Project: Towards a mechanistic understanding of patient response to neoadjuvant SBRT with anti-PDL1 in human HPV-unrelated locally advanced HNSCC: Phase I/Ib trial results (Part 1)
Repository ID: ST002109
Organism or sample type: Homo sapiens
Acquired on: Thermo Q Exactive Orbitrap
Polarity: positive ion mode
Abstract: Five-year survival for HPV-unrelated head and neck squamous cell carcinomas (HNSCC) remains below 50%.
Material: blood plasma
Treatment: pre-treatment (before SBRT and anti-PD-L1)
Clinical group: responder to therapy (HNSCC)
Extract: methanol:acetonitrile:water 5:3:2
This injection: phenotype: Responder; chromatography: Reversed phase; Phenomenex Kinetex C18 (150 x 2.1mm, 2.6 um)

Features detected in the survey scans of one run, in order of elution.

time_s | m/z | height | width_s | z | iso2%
35 | 674.851 | 2.6e5 | 2 | - | -
35 | 126.537 | 2.6e5 | 4 | - | -
35 | 104.532 | 2.5e5 | 1 | - | -
35 | 157.028 | 2.5e5 | 2 | - | -
35 | 337.075 | 2.4e5 | 7 | - | -
35 | 103.532 | 2.3e5 | 1 | - | -
35 | 736.820 | 2.2e5 | 1 | - | -
35 | 742.838 | 2.2e5 | 1 | - | -
35 | 411.093 | 2.0e5 | 7 | - | -
35 | 189.052 | 1.9e5 | 5 | - | -
35 | 80.017 | 1.8e5 | 2 | - | -
35 | 106.964 | 1.7e5 | 1 | - | -
35 | 231.065 | 1.7e5 | 2 | - | -
35 | 336.912 | 1.5e5 | 2 | - | -
35 | 113.529 | 1.4e5 | 3 | - | -
36 | 292.915 | 2.8e5 | 1 | - | -
36 | 90.020 | 2.4e5 | 2 | - | -
36 | 168.921 | 2.2e5 | 1 | - | -
36 | 633.149 | 2.1e5 | 5 | - | -
36 | 124.544 | 2.0e5 | 2 | - | -
36 | 301.141 | 2.0e5 | 6 | - | -
36 | 888.769 | 1.9e5 | 1 | - | -
36 | 612.881 | 1.8e5 | 2 | - | -
36 | 81.018 | 1.7e5 | 3 | - | -
36 | 709.808 | 1.7e5 | 2 | - | -
36 | 142.034 | 1.5e5 | 3 | - | -
36 | 400.935 | 1.5e5 | 1 | - | -
36 | 100.530 | 1.5e5 | 2 | - | -
36 | 195.099 | 1.1e5 | 3 | - | -
36 | 728.793 | 3.0e5 | 2 | - | -
36 | 900.807 | 2.5e5 | 1 | - | -
36 | 864.767 | 2.3e5 | 2 | - | -
36 | 796.780 | 2.1e5 | 2 | - | -
36 | 783.814 | 1.7e5 | 1 | - | -
36 | 932.754 | 1.6e5 | 1 | - | -
36 | 327.051 | 3.1e5 | 2 | - | -
37 | 744.843 | 2.9e5 | 1 | - | -
37 | 177.061 | 2.4e5 | 4 | - | -
37 | 155.079 | 1.3e5 | 5 | - | -
37 | 343.025 | 1.3e5 | 1 | - | -
37 | 474.940 | 1.0e5 | 1 | - | -
37 | 642.862 | 3.0e5 | 1 | - | -
37 | 878.771 | 3.0e5 | 1 | - | -
37 | 328.884 | 2.7e5 | 2 | - | -
37 | 79.990 | 2.2e5 | 3 | - | -
37 | 548.821 | 2.2e5 | 1 | - | -
37 | 834.747 | 2.1e5 | 2 | - | -
37 | 480.833 | 2.1e5 | 1 | - | -
37 | 412.846 | 2.0e5 | 1 | - | -
37 | 698.772 | 1.9e5 | 1 | - | -
37 | 616.855 | 1.9e5 | 1 | - | -
37 | 766.759 | 1.8e5 | 2 | - | -
37 | 905.781 | 1.7e5 | 2 | - | -
37 | 197.101 | 1.7e5 | 3 | - | -
37 | 494.809 | 1.7e5 | 1 | - | -
37 | 964.780 | 1.6e5 | 1 | - | -
37 | 616.808 | 1.5e5 | 1 | - | -
37 | 674.810 | 1.5e5 | 1 | - | -
37 | 970.719 | 1.3e5 | 1 | - | -
37 | 166.951 | 1.2e5 | 2 | - | -
37 | 302.925 | 1.2e5 | 2 | - | -
37 | 336.015 | 1.2e5 | 1 | - | -
37 | 956.746 | 8.8e4 | 1 | - | -
37 | 561.129 | 7.2e4 | 2 | - | -
37 | 912.766 | 2.3e5 | 1 | - | -
37 | 183.110 | 2.2e5 | 2 | - | -
37 | 84.912 | 2.0e5 | 2 | - | -
37 | 630.784 | 1.9e5 | 1 | - | -
37 | 684.797 | 1.7e5 | 2 | - | -
37 | 216.015 | 1.7e5 | 2 | - | -
37 | 902.733 | 1.4e5 | 1 | - | -
38 | 271.952 | 2.7e5 | 2 | - | -
38 | 624.845 | 2.7e5 | 1 | - | -
38 | 189.134 | 1.8e5 | 2 | - | -
38 | 165.988 | 2.7e5 | 2 | - | -
38 | 180.987 | 2.6e5 | 1 | - | -
38 | 116.993 | 2.5e5 | 1 | - | -
38 | 222.988 | 2.5e5 | 2 | - | -
38 | 285.988 | 2.2e5 | 1 | - | -
38 | 148.935 | 2.8e5 | 1 | - | -
38 | 192.999 | 2.3e5 | 3 | - | -
38 | 139.531 | 2.1e5 | 2 | - | -
38 | 205.068 | 2.0e5 | 3 | - | -
38 | 115.087 | 2.0e5 | 2 | - | -
38 | 236.041 | 1.3e5 | 1 | - | -
38 | 378.925 | 2.6e5 | 2 | - | -
38 | 94.066 | 2.4e5 | 1 | - | -
38 | 336.940 | 2.4e5 | 2 | - | -
38 | 154.880 | 2.4e5 | 3 | - | -
38 | 264.973 | 2.3e5 | 2 | - | -
38 | 272.794 | 2.3e5 | 2 | - | -
38 | 276.985 | 2.2e5 | 2 | - | -
38 | 298.101 | 2.2e5 | 2 | - | -
38 | 254.823 | 2.1e5 | 2 | - | -
38 | 308.954 | 2.1e5 | 1 | - | -
38 | 441.074 | 2.0e5 | 2 | - | -
38 | 207.998 | 2.0e5 | 2 | - | -
38 | 156.878 | 1.5e5 | 3 | - | -
38 | 214.058 | 1.0e5 | 4 | - | -
39 | 334.943 | 2.4e5 | 2 | - | -
39 | 170.042 | 2.3e5 | 2 | - | -
39 | 284.995 | 8.5e4 | 3 | - | -
39 | 138.055 | 2.8e5 | 4 | - | -
39 | 247.042 | 2.7e5 | 1 | - | -
39 | 170.033 | 2.3e5 | 2 | - | -
39 | 231.097 | 2.2e5 | 3 | - | -
39 | 145.098 | 1.4e5 | 2 | - | -
39 | 170.080 | 1.3e5 | 2 | - | -
39 | 192.040 | 2.8e5 | 1 | - | -
39 | 309.131 | 2.7e5 | 5 | - | -
39 | 231.084 | 2.6e5 | 1 | - | -
39 | 88.113 | 2.6e5 | 2 | - | -
39 | 174.014 | 2.3e5 | 1 | - | -
39 | 214.051 | 2.2e5 | 1 | - | -
39 | 345.129 | 2.2e5 | 2 | - | -
39 | 263.014 | 2.1e5 | 3 | - | -
39 | 113.035 | 2.1e5 | 2 | - | -
39 | 186.019 | 1.9e5 | 2 | - | -
39 | 69.071 | 1.9e5 | 1 | - | -
39 | 441.109 | 1.7e5 | 2 | - | -
39 | 283.027 | 1.5e5 | 2 | - | -
39 | 219.047 | 1.5e5 | 2 | - | -
39 | 233.078 | 1.5e5 | 5 | - | -
39 | 709.933 | 1.4e5 | 1 | - | -
39 | 142.086 | 1.4e5 | 3 | - | -
39 | 348.070 | 1.3e5 | 2 | - | -
39 | 115.076 | 1.1e5 | 13 | - | -
39 | 171.063 | 1.0e5 | 3 | - | -
39 | 340.986 | 9.6e4 | 2 | - | -
40 | 162.058 | 3.1e5 | 3 | - | -
40 | 268.104 | 2.3e5 | 18 | - | -
40 | 97.534 | 2.2e5 | 2 | - | -
40 | 154.990 | 2.2e5 | 2 | - | -
40 | 319.004 | 1.9e5 | 2 | - | -
40 | 193.983 | 1.7e5 | 2 | - | -
40 | 298.052 | 1.7e5 | 4 | - | -
40 | 158.003 | 1.6e5 | 3 | - | -
40 | 260.106 | 1.5e5 | 1 | - | -
40 | 158.012 | 1.5e5 | 2 | - | -
40 | 182.985 | 1.3e5 | 3 | - | -
40 | 199.991 | 2.0e5 | 2 | - | -
40 | 103.051 | 1.0e5 | 68 | - | -
40 | 215.964 | 9.1e4 | 2 | - | -
40 | 140.903 | 2.6e5 | 3 | - | -
40 | 146.081 | 2.4e5 | 18 | - | -
40 | 332.959 | 2.2e5 | 3 | - | -
40 | 380.969 | 2.2e5 | 1 | - | -
40 | 238.862 | 2.1e5 | 1 | - | -
40 | 258.865 | 1.8e5 | 1 | - | -
40 | 381.004 | 1.7e5 | 1 | - | -
40 | 200.907 | 1.7e5 | 1 | - | -
40 | 582.207 | 1.4e5 | 3 | - | -
40 | 110.020 | 1.4e5 | 2 | - | -
40 | 246.091 | 1.4e5 | 4 | - | -
40 | 310.999 | 1.3e5 | 1 | - | -
40 | 279.056 | 1.3e5 | 2 | - | -
40 | 111.537 | 1.3e5 | 3 | - | -
40 | 111.021 | 1.2e5 | 2 | - | -
40 | 312.952 | 1.1e5 | 1 | - | -
40 | 235.165 | 1.0e5 | 2 | - | -
40 | 281.051 | 8.5e4 | 5 | - | -
40 | 100.113 | 8.0e4 | 2 | - | -
40 | 146.060 | 7.7e4 | 2 | - | -
40 | 332.095 | 6.5e4 | 1 | - | -
41 | 180.087 | 2.7e5 | 4 | - | -
41 | 338.985 | 2.6e5 | 1 | - | -
41 | 218.984 | 2.2e5 | 5 | - | -
41 | 157.061 | 2.1e5 | 6 | - | -
41 | 162.076 | 2.1e5 | 7 | - | -
41 | 196.878 | 1.9e5 | 2 | - | -
41 | 96.045 | 1.9e5 | 6 | - | -
41 | 359.022 | 1.9e5 | 1 | - | -
41 | 124.938 | 1.9e5 | 2 | - | -
41 | 84.058 | 1.7e5 | 7 | - | -
41 | 227.064 | 1.7e5 | 4 | - | -
41 | 199.069 | 1.6e5 | 3 | - | -
41 | 181.071 | 1.6e5 | 8 | - | -
41 | 134.039 | 1.3e5 | 1 | - | -
41 | 174.896 | 1.3e5 | 2 | - | -
41 | 320.865 | 1.3e5 | 1 | - | -
41 | 258.110 | 1.2e5 | 5 | - | -
41 | 382.865 | 1.2e5 | 2 | - | -
41 | 160.920 | 1.2e5 | 1 | - | -
41 | 224.885 | 1.2e5 | 1 | - | -
41 | 240.180 | 9.8e4 | 2 | - | -
41 | 656.225 | 9.5e4 | 2 | - | -
41 | 125.082 | 9.0e4 | 22 | - | -
41 | 370.073 | 8.4e4 | 3 | - | -
41 | 227.200 | 8.3e4 | 67 | - | -
41 | 97.029 | 6.8e4 | 3 | - | -
41 | 183.975 | 2.0e5 | 2 | - | -
41 | 156.984 | 1.4e5 | 11 | - | -
41 | 81.018 | 1.2e5 | 10 | - | -
41 | 240.925 | 2.1e5 | 3 | - | -
41 | 163.060 | 1.3e5 | 13 | - | -
41 | 267.012 | 5.8e4 | 3 | - | -
41 | 360.883 | 4.7e4 | 2 | - | -
42 | 181.999 | 4.3e4 | 2 | - | -
42 | 212.043 | 1.3e5 | 4 | - | -
42 | 100.989 | 9.4e4 | 4 | - | -
42 | 235.128 | 5.2e4 | 4 | - | -
42 | 407.962 | 4.1e4 | 1 | - | -
42 | 275.934 | 3.6e4 | 2 | - | -
42 | 338.902 | 3.3e4 | 3 | - | -
42 | 145.097 | 2.9e4 | 3 | - | -
42 | 262.140 | 9.7e4 | 3 | - | -
42 | 116.011 | 6.4e4 | 6 | - | -
42 | 201.087 | 4.6e4 | 3 | - | -
43 | 372.101 | 2.5e5 | 69 | - | -
43 | 445.120 | 2.3e5 | 17 | - | -
43 | 187.071 | 1.3e5 | 6 | - | -
43 | 593.157 | 7.9e4 | 10 | - | -
43 | 116.995 | 7.4e4 | 4 | - | -
43 | 385.980 | 7.1e4 | 3 | - | -
43 | 127.075 | 6.4e4 | 2 | - | -
43 | 345.962 | 4.7e4 | 4 | - | -
43 | 144.138 | 4.5e4 | 12 | - | -
43 | 288.004 | 4.5e4 | 15 | - | -
43 | 279.119 | 4.1e4 | 1 | - | -
43 | 212.092 | 3.4e4 | 3 | - | -
43 | 668.176 | 3.2e4 | 6 | - | -
43 | 269.247 | 3.1e4 | 7 | - | -
43 | 181.053 | 2.6e4 | 3 | - | -
44 | 201.984 | 1.8e5 | 5 | - | -
44 | 263.124 | 1.6e5 | 4 | - | -
44 | 169.061 | 7.8e4 | 4 | - | -
44 | 447.117 | 4.7e4 | 7 | - | -
44 | 120.012 | 3.6e4 | 3 | - | -
44 | 209.154 | 3.4e4 | 13 | - | -
44 | 100.022 | 3.3e4 | 4 | - | -
44 | 225.185 | 3.2e4 | 14 | - | -
44 | 74.024 | 3.0e4 | 4 | - | -
44 | 182.104 | 3.0e4 | 5 | - | -
44 | 373.160 | 2.6e5 | 4 | 1 | -
44 | 323.980 | 2.2e5 | 5 | - | -
44 | 359.957 | 1.0e5 | 5 | - | -
44 | 446.120 | 9.0e4 | 10 | - | -
44 | 160.060 | 8.9e4 | 5 | - | -
44 | 317.056 | 7.7e4 | 4 | - | -
44 | 150.038 | 6.9e4 | 4 | - | -
44 | 137.065 | 6.5e4 | 16 | - | -
44 | 269.211 | 6.2e4 | 46 | - | -
44 | 325.977 | 5.8e4 | 5 | - | -
44 | 667.176 | 5.1e4 | 10 | - | -
44 | 361.954 | 5.0e4 | 6 | - | -
44 | 228.232 | 4.8e4 | 15 | - | -
44 | 297.242 | 4.7e4 | 13 | - | -
44 | 357.066 | 4.4e4 | 8 | - | -
44 | 180.069 | 4.4e4 | 2 | - | -
44 | 172.169 | 4.1e4 | 11 | - | -
44 | 286.103 | 4.0e4 | 3 | - | -
44 | 128.082 | 3.8e4 | 13 | - | -
44 | 138.091 | 3.6e4 | 11 | - | -
44 | 195.102 | 3.6e4 | 7 | - | -
44 | 188.035 | 3.4e4 | 3 | - | -
44 | 374.097 | 3.3e4 | 6 | - | -
44 | 539.146 | 3.3e4 | 3 | - | -
44 | 193.122 | 3.2e4 | 6 | - | -
44 | 153.022 | 3.1e4 | 3 | - | -
44 | 521.117 | 3.0e4 | 4 | - | -
44 | 429.088 | 3.0e4 | 6 | - | -
44 | 137.071 | 2.9e4 | 2 | - | -
44 | 465.968 | 2.9e4 | 8 | - | -
44 | 150.077 | 2.6e4 | 2 | - | -
45 | 224.067 | 5.9e4 | 52 | - | -
45 | 101.035 | 2.6e4 | 4 | - | -
45 | 158.154 | 6.5e4 | 12 | - | -
45 | 292.114 | 3.6e4 | 2 | - | -
45 | 121.101 | 3.4e4 | 38 | - | -
45 | 294.101 | 2.8e4 | 2 | - | -
45 | 197.117 | 2.5e4 | 4 | - | -
45 | 190.107 | 2.2e4 | 3 | - | -
45 | 84.056 | 1.8e5 | 68 | - | -
45 | 314.095 | 5.2e4 | 2 | - | -
45 | 183.138 | 4.5e4 | 57 | - | -
45 | 419.177 | 3.9e4 | 3 | - | -
45 | 316.083 | 3.4e4 | 6 | - | -
45 | 211.169 | 3.1e4 | 17 | - | -
45 | 129.091 | 2.4e4 | 4 | - | -
46 | 203.081 | 4.7e4 | 6 | - | -
46 | 211.133 | 2.5e4 | 4 | - | -
46 | 215.066 | 8.9e4 | 6 | - | -
46 | 117.103 | 8.5e4 | 8 | - | -
46 | 709.072 | 4.3e4 | 5 | - | -
46 | 89.072 | 3.6e4 | 35 | - | -
46 | 106.087 | 2.5e4 | 3 | - | -
46 | 83.086 | 2.1e4 | 3 | - | -
47 | 713.066 | 1.0e5 | 4 | - | -
47 | 711.069 | 7.2e4 | 4 | - | -
47 | 177.043 | 6.9e4 | 4 | - | -
47 | 179.040 | 6.5e4 | 4 | - | -
47 | 342.044 | 3.7e4 | 3 | - | -
47 | 109.102 | 1.1e5 | 63 | - | -
47 | 338.050 | 1.0e5 | 4 | - | -
47 | 336.053 | 4.4e4 | 4 | - | -
47 | 343.005 | 4.4e4 | 4 | - | -
47 | 192.032 | 4.2e4 | 5 | - | -
47 | 285.047 | 3.7e4 | 3 | - | -
47 | 345.002 | 3.3e4 | 4 | - | -
47 | 283.049 | 3.1e4 | 2 | - | -
47 | 133.101 | 2.7e4 | 3 | - | -
47 | 595.135 | 2.6e4 | 5 | - | -
48 | 717.060 | 4.1e4 | 5 | - | -
48 | 87.081 | 2.6e4 | 2 | - | -
49 | 715.063 | 8.4e4 | 4 | - | -
49 | 340.047 | 8.2e4 | 4 | - | -
49 | 69.034 | 4.0e4 | 15 | - | -
49 | 168.049 | 3.1e4 | 2 | - | -
49 | 299.061 | 1.1e5 | 65 | - | -
49 | 337.996 | 7.2e4 | 10 | - | -
49 | 231.061 | 6.5e4 | 4 | - | -
49 | 133.968 | 6.4e4 | 4 | - | -
49 | 168.961 | 6.2e4 | 10 | - | -
49 | 149.027 | 5.7e4 | 7 | - | -
49 | 169.097 | 5.0e4 | 4 | - | -
49 | 115.958 | 4.4e4 | 10 | - | -
49 | 137.079 | 3.8e4 | 8 | - | -
49 | 349.054 | 3.8e4 | 5 | - | -
49 | 207.032 | 3.7e4 | 13 | - | -
49 | 174.995 | 3.5e4 | 2 | - | -
49 | 170.958 | 3.3e4 | 6 | - | -
49 | 176.055 | 3.3e4 | 5 | - | -
49 | 389.973 | 3.1e4 | 7 | - | -
49 | 145.041 | 2.7e4 | 5 | - | -
49 | 315.080 | 2.6e5 | 10 | - | -
49 | 129.055 | 1.6e5 | 15 | - | -
49 | 443.986 | 7.1e4 | 13 | - | -
49 | 147.044 | 6.3e4 | 6 | - | -
49 | 268.978 | 5.3e4 | 33 | - | -
49 | 119.049 | 5.2e4 | 6 | - | -
49 | 294.101 | 4.7e4 | 9 | - | -
49 | 299.258 | 4.6e4 | 54 | - | -
49 | 112.051 | 4.0e4 | 16 | - | -
49 | 204.063 | 3.8e4 | 3 | - | -
49 | 112.896 | 3.1e4 | 2 | - | -
49 | 150.027 | 3.1e4 | 14 | - | -
49 | 133.050 | 2.8e4 | 5 | - | -
49 | 174.076 | 2.4e4 | 2 | - | -
49 | 521.118 | 2.4e4 | 3 | - | -
50 | 174.034 | 5.1e4 | 6 | - | -
50 | 403.968 | 4.1e4 | 4 | - | -
50 | 192.069 | 3.4e4 | 3 | - | -
50 | 147.065 | 3.3e4 | 9 | - | -
50 | 109.065 | 3.0e4 | 5 | - | -
50 | 176.030 | 3.7e4 | 30 | - | -
50 | 113.096 | 3.0e4 | 5 | - | -
50 | 153.055 | 2.9e4 | 9 | - | -
51 | 205.029 | 6.0e4 | 3 | - | -
51 | 69.071 | 4.1e4 | 14 | - | -
51 | 174.953 | 3.0e4 | 2 | - | -
51 | 172.977 | 2.6e5 | 19 | - | -
51 | 193.034 | 2.6e5 | 4 | - | -
51 | 129.018 | 2.2e5 | 4 | - | -
51 | 147.029 | 1.8e5 | 4 | - | -
51 | 480.157 | 1.7e5 | 51 | - | -
51 | 229.155 | 1.7e5 | 14 | - | -
51 | 175.024 | 1.5e5 | 4 | - | -
51 | 302.019 | 1.5e5 | 13 | - | -
51 | 242.982 | 1.3e5 | 6 | - | -
51 | 172.956 | 1.0e5 | 7 | - | -
51 | 139.003 | 9.7e4 | 4 | - | -
51 | 230.990 | 6.9e4 | 3 | - | -
51 | 111.008 | 5.9e4 | 3 | - | -
51 | 111.985 | 5.8e4 | 38 | - | -
51 | 189.959 | 5.6e4 | 4 | - | -
51 | 157.013 | 4.8e4 | 3 | - | -
51 | 202.029 | 4.5e4 | 34 | - | -
51 | 166.058 | 4.4e4 | 6 | - | -
51 | 281.922 | 4.3e4 | 3 | - | -
51 | 406.138 | 4.3e4 | 6 | - | -
51 | 482.154 | 3.6e4 | 44 | - | -
51 | 190.988 | 3.2e4 | 6 | - | -
51 | 227.164 | 3.1e4 | 12 | - | -
51 | 182.947 | 3.1e4 | 3 | - | -
51 | 230.982 | 3.0e4 | 6 | - | -
51 | 180.950 | 3.0e4 | 4 | - | -
51 | 613.163 | 3.0e4 | 3 | - | -
51 | 201.076 | 2.9e4 | 5 | - | -
51 | 221.117 | 2.9e4 | 13 | - | -
51 | 539.146 | 2.7e4 | 5 | - | -
51 | 236.998 | 1.3e5 | 5 | - | -
51 | 73.533 | 3.2e4 | 3 | - | -
51 | 101.035 | 2.9e4 | 7 | - | -
51 | 182.029 | 2.6e4 | 4 | - | -
52 | 272.007 | 3.7e4 | 2 | - | -
52 | 112.067 | 2.6e4 | 3 | - | -
53 | 594.158 | 2.9e4 | 4 | - | -
53 | 200.092 | 2.8e4 | 3 | - | -
53 | 162.058 | 1.1e5 | 13 | - | -
53 | 205.086 | 6.9e4 | 48 | - | -
53 | 192.976 | 6.5e4 | 12 | - | -
53 | 168.013 | 4.5e4 | 9 | - | -
53 | 435.170 | 3.9e4 | 40 | - | -
53 | 171.959 | 2.6e4 | 3 | - | -
54 | 263.149 | 3.0e4 | 3 | - | -
54 | 371.020 | 2.8e4 | 3 | - | -
54 | 184.003 | 2.8e4 | 3 | - | -
54 | 227.022 | 2.5e4 | 2 | - | -
54 | 536.165 | 4.5e4 | 31 | - | -
54 | 116.002 | 3.1e4 | 11 | - | -
